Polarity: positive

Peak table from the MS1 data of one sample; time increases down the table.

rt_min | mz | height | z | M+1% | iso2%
15.74 | 142.994 | 2.3e1 | - | - | -
15.74 | 597.626 | 2.2e1 | - | - | -
15.74 | 183.971 | 7.1e0 | - | - | -
15.75 | 572.517 | 3.4e1 | - | - | -
15.75 | 692.707 | 3.2e1 | - | - | -
15.75 | 556.588 | 2.3e1 | - | - | -
15.75 | 658.639 | 4.0e1 | - | - | -
15.75 | 115.971 | 2.8e1 | - | - | -
15.75 | 587.530 | 1.8e1 | - | - | -
15.75 | 493.469 | 1.4e1 | - | - | -
15.75 | 472.491 | 1.2e1 | - | - | -
15.76 | 548.531 | 4.8e1 | - | - | -
15.76 | 650.656 | 4.1e1 | - | - | -
15.76 | 534.503 | 4.0e1 | - | - | -
15.76 | 664.677 | 3.9e1 | - | - | -
15.76 | 510.504 | 3.8e1 | - | - | -
15.76 | 674.669 | 3.5e1 | - | - | -
15.76 | 642.605 | 2.6e1 | - | - | -
15.76 | 702.700 | 2.2e1 | 1 | 50 | -
15.76 | 339.345 | 2.1e1 | - | - | -
15.76 | 746.748 | 1.3e1 | - | - | -
15.77 | 644.625 | 4.5e1 | - | - | -
15.77 | 507.278 | 3.1e1 | - | - | -
15.77 | 569.594 | 3.0e1 | - | - | -
15.77 | 472.475 | 2.2e1 | - | - | -
15.77 | 354.200 | 1.8e1 | - | - | -
15.77 | 691.693 | 1.8e1 | - | - | -
15.77 | 728.686 | 1.6e1 | - | - | -
15.77 | 105.956 | 1.5e1 | - | - | -
15.77 | 530.488 | 1.5e1 | - | - | -
15.78 | 628.596 | 4.0e1 | - | - | -
15.78 | 635.634 | 3.2e1 | - | - | -
15.78 | 612.644 | 3.0e1 | - | - | -
15.78 | 601.550 | 2.2e1 | - | - | -
15.78 | 500.527 | 1.3e1 | - | - | -
15.79 | 526.541 | 4.4e1 | - | - | -
15.79 | 565.552 | 4.4e1 | - | - | -
15.79 | 676.677 | 4.1e1 | - | - | -
15.79 | 574.546 | 3.8e1 | - | - | -
15.79 | 591.574 | 3.7e1 | - | - | -
15.79 | 484.496 | 2.6e1 | - | - | -
15.79 | 704.706 | 2.5e1 | - | - | -
15.79 | 626.566 | 2.2e1 | - | - | -
15.79 | 301.145 | 1.4e1 | - | - | -
15.80 | 520.497 | 3.8e1 | - | - | -
15.80 | 581.586 | 3.4e1 | - | - | -
15.80 | 553.558 | 3.1e1 | - | - | -
15.80 | 637.653 | 2.5e1 | - | - | -
15.80 | 523.510 | 2.2e1 | - | - | -
15.80 | 686.674 | 1.8e1 | - | - | -
15.80 | 495.472 | 1.1e1 | - | - | -
15.80 | 715.703 | 1.1e1 | - | - | -
15.80 | 761.750 | 7.3e0 | - | - | -
15.80 | 596.619 | 4.8e1 | - | - | -
15.80 | 567.583 | 3.7e1 | - | - | -
15.80 | 145.960 | 3.0e1 | - | - | -
15.81 | 602.576 | 4.9e1 | - | - | -
15.81 | 605.585 | 4.9e1 | - | - | -
15.81 | 512.520 | 3.7e1 | - | - | -
15.81 | 553.548 | 3.5e1 | - | - | -
15.81 | 600.551 | 3.0e1 | - | - | -
15.81 | 690.697 | 2.9e1 | - | - | -
15.81 | 532.479 | 2.9e1 | - | - | -
15.81 | 542.581 | 2.7e1 | - | - | -
15.81 | 558.509 | 2.5e1 | - | - | -
15.81 | 494.482 | 2.1e1 | - | - | -
15.81 | 544.502 | 1.8e1 | - | - | -
15.81 | 114.019 | 1.8e1 | - | - | -
15.82 | 646.628 | 4.4e1 | - | - | -
15.82 | 621.619 | 4.1e1 | - | - | -
15.82 | 574.537 | 4.1e1 | - | - | -
15.82 | 586.545 | 3.5e1 | - | - | -
15.82 | 570.605 | 2.7e1 | - | - | -
15.82 | 569.583 | 2.4e1 | - | - | -
15.82 | 136.027 | 2.3e1 | - | - | -
15.83 | 534.509 | 4.3e1 | - | - | -
15.83 | 626.643 | 2.8e1 | - | - | -
15.83 | 689.682 | 2.6e1 | - | - | -
15.83 | 492.461 | 1.7e1 | - | - | -
15.84 | 619.601 | 3.9e1 | - | - | -
15.84 | 666.701 | 2.7e1 | - | - | -
15.84 | 686.663 | 2.7e1 | - | - | -
15.84 | 509.492 | 2.0e1 | - | - | -
15.84 | 726.664 | 1.4e1 | - | - | -
15.85 | 652.669 | 3.7e1 | - | - | -
15.85 | 561.519 | 2.6e1 | - | - | -
15.85 | 625.649 | 2.5e1 | - | - | -
15.85 | 716.715 | 2.1e1 | - | - | -
15.85 | 490.452 | 1.1e1 | - | - | -
15.86 | 621.604 | 3.4e1 | - | - | -
15.86 | 672.638 | 3.3e1 | - | - | -
15.86 | 546.517 | 3.0e1 | - | - | -
15.86 | 284.918 | 2.3e1 | - | - | -
15.86 | 149.027 | 1.5e1 | - | - | -
15.86 | 681.722 | 1.5e1 | - | - | -
15.86 | 456.467 | 9.1e0 | - | - | -
15.86 | 539.544 | 3.7e1 | - | - | -
15.86 | 637.644 | 3.3e1 | - | - | -
15.86 | 611.629 | 2.7e1 | - | - | -
15.86 | 680.708 | 2.6e1 | - | - | -
15.86 | 535.516 | 2.4e1 | - | - | -
15.86 | 480.453 | 2.3e1 | - | - | -
15.86 | 740.690 | 1.7e1 | - | - | -
15.86 | 504.462 | 1.4e1 | - | - | -
15.86 | 746.724 | 1.1e1 | - | - | -
15.86 | 755.693 | 1.1e1 | - | - | -
15.87 | 182.965 | 3.7e1 | - | - | -
15.87 | 647.640 | 3.4e1 | - | - | -
15.87 | 657.618 | 2.1e1 | - | - | -
15.88 | 603.561 | 3.2e1 | - | - | -
15.88 | 663.663 | 3.0e1 | - | - | -
15.88 | 609.623 | 2.9e1 | - | - | -
15.88 | 661.651 | 2.4e1 | - | - | -
15.88 | 284.918 | 2.3e1 | - | - | -
15.88 | 665.673 | 2.2e1 | - | - | -
15.88 | 681.611 | 1.2e1 | - | - | -
15.89 | 616.583 | 4.9e1 | - | - | -
15.89 | 614.559 | 3.0e1 | - | - | -
15.89 | 532.492 | 2.9e1 | - | - | -
15.89 | 506.476 | 2.5e1 | - | - | -
15.89 | 528.553 | 2.2e1 | - | - | -
15.89 | 384.357 | 1.6e1 | - | - | -
15.90 | 644.629 | 4.5e1 | - | - | -
15.90 | 621.610 | 3.6e1 | - | - | -
15.90 | 612.644 | 2.5e1 | - | - | -
15.90 | 689.677 | 2.0e1 | - | - | -
15.90 | 470.481 | 2.0e1 | - | - | -
15.90 | 698.666 | 1.8e1 | - | - | -
15.90 | 157.086 | 1.5e1 | - | - | -
15.91 | 603.572 | 3.9e1 | - | - | -
15.91 | 664.681 | 3.9e1 | - | - | -
15.91 | 512.531 | 3.7e1 | - | - | -
15.91 | 518.473 | 1.9e1 | - | - | -
15.91 | 678.697 | 4.1e1 | - | - | -
15.91 | 690.696 | 3.4e1 | - | - | -
15.91 | 514.542 | 1.8e1 | - | - | -
15.91 | 559.503 | 1.7e1 | - | - | -
15.91 | 727.692 | 1.3e1 | - | - | -
15.91 | 542.480 | 1.1e1 | - | - | -
15.91 | 110.022 | 1.0e1 | - | - | -
15.92 | 642.602 | 3.0e1 | - | - | -
15.92 | 583.623 | 2.5e1 | - | - | -
15.92 | 241.901 | 1.1e1 | - | - | -
15.93 | 588.556 | 4.8e1 | - | - | -
15.93 | 645.605 | 2.8e1 | - | - | -
15.93 | 656.616 | 2.7e1 | - | - | -
15.93 | 685.632 | 1.7e1 | - | - | -
15.93 | 493.469 | 1.3e1 | - | - | -
15.94 | 624.641 | 4.7e1 | - | - | -
15.94 | 628.577 | 3.5e1 | - | - | -
15.94 | 498.515 | 3.4e1 | - | - | -
15.94 | 245.881 | 2.6e1 | - | - | -
15.94 | 138.981 | 1.4e1 | - | - | -
15.94 | 391.293 | 1.3e1 | - | - | -
15.94 | 100.962 | 1.1e1 | - | - | -
15.95 | 182.970 | 4.8e1 | - | - | -
15.95 | 553.554 | 4.7e1 | - | - | -
15.95 | 609.613 | 3.9e1 | - | - | -
15.95 | 512.522 | 3.5e1 | - | - | -
15.95 | 615.570 | 2.5e1 | - | - | -
15.95 | 654.590 | 2.0e1 | - | - | -
15.96 | 526.536 | 4.3e1 | - | - | -
15.96 | 730.716 | 1.9e1 | - | - | -
15.96 | 503.432 | 1.2e1 | - | - | -
15.97 | 635.640 | 4.6e1 | - | - | -
15.97 | 591.574 | 4.3e1 | - | - | -
15.97 | 579.563 | 4.1e1 | - | - | -
15.97 | 740.708 | 1.7e1 | - | - | -
15.97 | 556.484 | 1.6e1 | - | - | -
15.97 | 438.413 | 7.1e0 | - | - | -
15.97 | 581.583 | 4.7e1 | - | - | -
15.97 | 574.543 | 3.6e1 | - | - | -
15.97 | 586.552 | 3.4e1 | - | - | -
15.97 | 692.706 | 2.6e1 | - | - | -
15.97 | 718.722 | 2.2e1 | - | - | -
15.97 | 545.496 | 2.1e1 | - | - | -
15.97 | 523.510 | 2.1e1 | - | - | -
15.97 | 629.596 | 2.1e1 | - | - | -
15.97 | 715.213 | 1.9e1 | - | - | -
15.97 | 486.505 | 1.5e1 | - | - | -
15.97 | 286.921 | 9.1e0 | - | - | -
15.97 | 165.993 | 8.1e0 | - | - | -
15.98 | 565.550 | 4.2e1 | - | - | -
15.98 | 660.642 | 4.1e1 | - | - | -
15.98 | 569.597 | 3.1e1 | - | - | -
15.98 | 136.027 | 2.5e1 | - | - | -
15.98 | 667.685 | 1.6e1 | - | - | -
15.99 | 658.631 | 4.3e1 | - | - | -
15.99 | 631.594 | 3.5e1 | - | - | -
15.99 | 647.623 | 3.4e1 | - | - | -
15.99 | 572.518 | 2.8e1 | - | - | -
15.99 | 684.653 | 2.5e1 | - | - | -
16.00 | 113.015 | 3.1e1 | - | - | -
16.00 | 514.531 | 2.1e1 | - | - | -
16.00 | 703.685 | 1.9e1 | - | - | -
16.00 | 927.230 | 1.5e1 | - | - | -
16.00 | 730.733 | 1.5e1 | - | - | -
16.00 | 490.443 | 1.1e1 | - | - | -
16.00 | 744.655 | 9.1e0 | - | - | -
16.01 | 670.645 | 3.4e1 | - | - | -
16.01 | 113.019 | 2.8e1 | - | - | -
16.01 | 509.491 | 1.8e1 | - | - | -
16.01 | 531.478 | 1.2e1 | - | - | -
16.01 | 147.934 | 8.1e0 | - | - | -
16.02 | 560.517 | 4.2e1 | - | - | -
16.02 | 496.485 | 3.4e1 | - | - | -
16.02 | 583.597 | 3.3e1 | - | - | -
16.02 | 575.549 | 2.1e1 | - | - | -
16.02 | 547.507 | 2.0e1 | - | - | -
16.02 | 928.257 | 1.2e1 | - | - | -
16.02 | 105.957 | 1.1e1 | - | - | -
16.02 | 593.592 | 4.6e1 | - | - | -
16.02 | 553.565 | 3.3e1 | - | - | -
16.02 | 659.632 | 2.6e1 | - | - | -
16.02 | 136.023 | 2.4e1 | - | - | -
16.02 | 102.089 | 1.9e1 | - | - | -
16.02 | 142.989 | 1.5e1 | - | - | -
16.02 | 149.027 | 1.1e1 | - | - | -
16.03 | 548.529 | 4.8e1 | - | - | -
16.03 | 674.669 | 3.8e1 | 1 | 67 | -
16.03 | 642.587 | 2.9e1 | - | - | -
16.03 | 704.711 | 2.5e1 | - | - | -
16.03 | 103.957 | 2.4e1 | - | - | -
16.03 | 559.503 | 1.9e1 | - | - | -
16.03 | 101.506 | 1.3e1 | - | - | -
16.03 | 228.204 | 9.8e0 | - | - | -
16.04 | 649.652 | 3.2e1 | - | - | -
16.04 | 141.002 | 3.0e1 | - | - | -
16.04 | 558.515 | 1.8e1 | - | - | -
16.05 | 638.662 | 3.9e1 | - | - | -
16.05 | 623.633 | 3.5e1 | - | - | -
16.05 | 102.130 | 3.4e1 | - | - | -
16.05 | 688.679 | 3.2e1 | - | - | -
16.05 | 647.637 | 2.8e1 | - | - | -
16.05 | 535.501 | 2.7e1 | - | - | -
16.05 | 700.665 | 2.5e1 | - | - | -
16.05 | 643.612 | 2.4e1 | - | - | -
16.05 | 556.580 | 2.2e1 | - | - | -
16.05 | 631.584 | 2.1e1 | - | - | -
16.05 | 746.746 | 1.6e1 | - | - | -
16.06 | 662.653 | 4.7e1 | - | - | -
16.06 | 624.646 | 4.4e1 | - | - | -
16.06 | 672.647 | 2.6e1 | - | - | -
16.06 | 615.561 | 2.5e1 | - | - | -
16.06 | 712.671 | 1.9e1 | - | - | -
16.06 | 499.502 | 9.1e0 | - | - | -
16.07 | 644.611 | 4.5e1 | - | - | -
16.07 | 658.624 | 4.3e1 | - | - | -
16.07 | 676.676 | 4.3e1 | - | - | -
16.07 | 111.525 | 3.9e1 | - | - | -
16.07 | 633.618 | 3.7e1 | - | - | -
16.07 | 666.691 | 2.9e1 | - | - | -
16.07 | 406.337 | 2.6e1 | - | - | -
16.07 | 585.523 | 2.2e1 | - | - | -
16.07 | 170.095 | 1.0e1 | - | - | -
16.08 | 591.571 | 4.3e1 | - | - | -
16.08 | 628.583 | 3.6e1 | - | - | -
16.08 | 141.985 | 3.5e1 | - | - | -
16.08 | 182.965 | 2.8e1 | - | - | -
16.08 | 677.668 | 2.7e1 | - | - | -
16.08 | 145.955 | 2.2e1 | - | - | -
16.08 | 653.659 | 2.0e1 | - | - | -
16.08 | 101.512 | 1.2e1 | - | - | -
16.08 | 452.425 | 1.2e1 | - | - | -
16.08 | 660.649 | 4.9e1 | - | - | -
16.08 | 607.611 | 3.9e1 | - | - | -
16.08 | 595.594 | 3.9e1 | - | - | -
16.08 | 522.503 | 3.8e1 | - | - | -
16.08 | 510.510 | 3.7e1 | - | - | -
16.08 | 494.475 | 2.4e1 | - | - | -
16.08 | 245.891 | 1.8e1 | - | - | -
16.09 | 635.628 | 3.2e1 | - | - | -
16.09 | 112.519 | 2.2e1 | - | - | -
16.09 | 718.701 | 2.0e1 | - | - | -
16.10 | 540.556 | 4.1e1 | - | - | -
16.10 | 498.515 | 2.8e1 | - | - | -
16.10 | 561.518 | 2.4e1 | - | - | -
16.10 | 723.743 | 1.4e1 | - | - | -
16.11 | 630.607 | 4.4e1 | 1 | 65 | -
16.11 | 574.538 | 4.2e1 | - | - | -
16.11 | 637.645 | 3.3e1 | - | - | -
16.11 | 535.511 | 2.3e1 | - | - | -
16.11 | 519.450 | 1.6e1 | - | - | -
16.11 | 149.030 | 1.3e1 | - | - | -
16.11 | 157.086 | 1.1e1 | - | - | -
16.11 | 407.345 | 8.1e0 | - | - | -
16.12 | 652.670 | 4.6e1 | - | - | -
16.12 | 534.506 | 3.9e1 | - | - | -
16.12 | 223.995 | 2.3e1 | - | - | -
16.13 | 623.638 | 4.7e1 | - | - | -
16.13 | 536.519 | 4.7e1 | - | - | -
16.13 | 506.471 | 2.8e1 | - | - | -
16.13 | 645.620 | 2.7e1 | - | - | -
16.13 | 629.565 | 1.7e1 | - | - | -
16.13 | 500.524 | 1.5e1 | - | - | -
16.13 | 115.968 | 9.0e0 | - | - | -
16.13 | 537.525 | 3.5e1 | - | - | -
16.13 | 182.195 | 2.6e1 | - | - | -
16.13 | 533.484 | 2.6e1 | - | - | -
16.13 | 671.628 | 2.3e1 | - | - | -
16.13 | 141.963 | 2.0e1 | - | - | -
16.13 | 145.960 | 1.9e1 | - | - | -
16.13 | 731.715 | 1.6e1 | - | - | -
16.13 | 713.667 | 1.3e1 | - | - | -
16.14 | 591.560 | 3.8e1 | - | - | -
16.14 | 551.534 | 3.8e1 | - | - | -
16.14 | 670.638 | 3.5e1 | - | - | -
16.14 | 561.501 | 3.1e1 | - | - | -
16.14 | 586.540 | 2.8e1 | - | - | -
16.14 | 679.689 | 2.3e1 | - | - | -
16.14 | 673.655 | 2.0e1 | - | - | -
16.14 | 149.025 | 1.4e1 | - | - | -
16.14 | 765.685 | 7.1e0 | - | - | -
16.14 | 780.720 | 7.1e0 | - | - | -
16.15 | 600.557 | 3.8e1 | - | - | -
16.15 | 542.559 | 3.0e1 | - | - | -
16.15 | 527.540 | 1.5e1 | - | - | -
16.16 | 522.503 | 3.7e1 | - | - | -
16.16 | 111.522 | 2.9e1 | - | - | -
16.16 | 692.702 | 2.7e1 | - | - | -
16.16 | 686.637 | 2.6e1 | - | - | -
16.16 | 575.525 | 2.5e1 | - | - | -
16.16 | 556.577 | 2.4e1 | - | - | -
16.16 | 170.100 | 1.1e1 | - | - | -
16.16 | 147.936 | 1.0e1 | - | - | -
16.17 | 603.575 | 3.6e1 | - | - | -
16.17 | 645.625 | 2.5e1 | - | - | -
16.17 | 684.635 | 2.4e1 | - | - | -
16.17 | 571.491 | 1.9e1 | - | - | -
16.17 | 736.745 | 1.6e1 | - | - | -
16.17 | 393.300 | 1.1e1 | - | - | -
16.18 | 609.623 | 4.0e1 | - | - | -
16.18 | 526.544 | 3.5e1 | - | - | -
16.18 | 623.630 | 2.9e1 | - | - | -
16.18 | 691.679 | 2.6e1 | - | - | -
16.18 | 712.653 | 1.6e1 | - | - | -
16.18 | 102.077 | 1.3e1 | - | - | -
16.19 | 610.628 | 4.9e1 | - | - | -
16.19 | 184.990 | 4.2e1 | - | - | -
16.19 | 658.617 | 3.8e1 | - | - | -
16.19 | 581.596 | 3.8e1 | - | - | -
16.19 | 628.583 | 3.6e1 | - | - | -
16.19 | 583.608 | 3.5e1 | - | - | -
16.19 | 523.506 | 3.0e1 | - | - | -
16.19 | 508.487 | 3.0e1 | - | - | -
16.19 | 182.970 | 2.6e1 | - | - | -
16.19 | 700.663 | 2.6e1 | - | - | -
16.19 | 643.590 | 2.4e1 | - | - | -
16.19 | 772.737 | 1.2e1 | - | - | -
16.19 | 721.749 | 1.1e1 | - | - | -
16.19 | 621.616 | 4.8e1 | - | - | -
16.19 | 406.336 | 3.6e1 | - | - | -
16.19 | 672.648 | 3.3e1 | - | - | -
16.19 | 217.111 | 2.2e1 | - | - | -
16.19 | 669.612 | 1.9e1 | - | - | -
16.19 | 142.995 | 1.6e1 | - | - | -
16.19 | 472.489 | 1.0e1 | - | - | -
16.20 | 635.638 | 4.4e1 | - | - | -
16.20 | 510.498 | 3.6e1 | - | - | -
16.20 | 638.668 | 3.6e1 | - | - | -
16.20 | 637.635 | 3.1e1 | - | - | -
16.20 | 704.711 | 2.7e1 | - | - | -
16.20 | 532.498 | 2.2e1 | - | - | -
16.20 | 482.472 | 2.2e1 | - | - | -
16.20 | 530.470 | 1.6e1 | - | - | -
16.20 | 497.495 | 1.4e1 | - | - | -
16.21 | 553.545 | 3.6e1 | - | - | -
16.21 | 661.656 | 3.2e1 | - | - | -
16.21 | 702.690 | 2.9e1 | - | - | -
16.21 | 518.468 | 2.0e1 | - | - | -
16.21 | 250.182 | 1.7e1 | - | - | -
16.21 | 735.699 | 1.1e1 | - | - | -
16.22 | 605.586 | 4.4e1 | - | - | -
16.22 | 512.524 | 3.6e1 | - | - | -
16.23 | 607.604 | 4.5e1 | - | - | -
16.23 | 617.593 | 3.4e1 | - | - | -
16.23 | 563.534 | 3.2e1 | - | - | -
16.23 | 547.513 | 3.0e1 | - | - | -
16.23 | 539.536 | 2.4e1 | - | - | -
16.24 | 690.686 | 3.8e1 | - | - | -
16.24 | 560.528 | 3.6e1 | - | - | -
16.24 | 510.513 | 3.0e1 | - | - | -
16.24 | 597.619 | 2.5e1 | - | - | -
16.24 | 521.494 | 2.4e1 | - | - | -
16.24 | 612.669 | 2.0e1 | - | - | -
16.24 | 443.332 | 1.2e1 | - | - | -
16.24 | 589.547 | 3.7e1 | - | - | -
16.24 | 611.648 | 2.6e1 | - | - | -
16.25 | 243.893 | 2.9e1 | - | - | -
16.25 | 186.989 | 1.5e1 | - | - | -
16.25 | 384.341 | 1.4e1 | - | - | -
16.25 | 500.525 | 1.4e1 | - | - | -
16.25 | 754.716 | 1.2e1 | - | - | -
16.25 | 479.444 | 1.0e1 | - | - | -
16.25 | 377.322 | 8.3e0 | - | - | -
16.26 | 551.544 | 3.3e1 | - | - | -
16.26 | 182.197 | 2.4e1 | - | - | -
16.26 | 528.557 | 1.8e1 | - | - | -
16.26 | 124.091 | 8.3e0 | - | - | -
16.27 | 524.521 | 4.3e1 | - | - | -
